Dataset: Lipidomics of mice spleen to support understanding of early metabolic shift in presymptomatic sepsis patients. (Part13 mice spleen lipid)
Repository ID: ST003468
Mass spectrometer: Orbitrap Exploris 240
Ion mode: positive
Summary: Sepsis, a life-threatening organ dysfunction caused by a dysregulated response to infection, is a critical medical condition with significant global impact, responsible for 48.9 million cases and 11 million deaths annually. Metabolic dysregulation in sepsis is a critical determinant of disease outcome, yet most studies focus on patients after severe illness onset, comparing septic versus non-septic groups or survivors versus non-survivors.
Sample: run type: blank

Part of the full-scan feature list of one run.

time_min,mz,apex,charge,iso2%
18.64,797.082,6.9e4,-,-
18.64,788.681,6.8e4,-,-
18.64,915.014,5.6e4,-,-
18.64,1101.813,5.5e4,-,-
18.64,875.319,5.5e4,-,-
18.64,760.056,5.5e4,-,-
18.64,807.592,5.1e4,-,-
18.65,733.547,1.2e5,-,-
18.65,914.346,1.0e5,-,-
18.65,529.414,5.3e4,-,-
18.65,719.537,5.0e4,-,-
18.65,703.507,5.0e4,-,-
18.66,682.180,1.3e5,-,-
18.66,753.554,9.4e4,-,-
18.66,673.494,8.2e4,1,-
18.66,837.623,7.6e4,-,-
18.66,770.564,6.2e4,-,-
18.66,920.558,5.4e4,-,-
18.66,934.029,5.3e4,-,-
18.66,584.358,5.0e4,-,-
18.67,445.346,1.1e5,-,-
18.67,834.615,6.7e4,-,-
18.67,251.185,4.8e4,-,-
18.69,803.590,8.6e4,-,-
18.69,749.548,8.5e4,-,-
18.69,927.688,7.6e4,-,-
18.69,817.275,6.9e4,-,-
18.69,800.716,6.3e4,-,-
18.69,786.577,5.8e4,-,-
18.69,624.236,5.7e4,-,-
18.69,1008.731,5.3e4,-,-
18.70,687.507,1.0e5,-,-
18.70,656.495,7.6e4,-,-
18.70,604.790,6.2e4,-,-
18.70,659.481,5.8e4,-,-
18.70,500.379,5.2e4,-,-
18.70,666.687,5.2e4,-,-
18.70,311.930,4.9e4,-,-
18.70,291.253,4.8e4,-,-
18.70,586.417,4.7e4,-,-
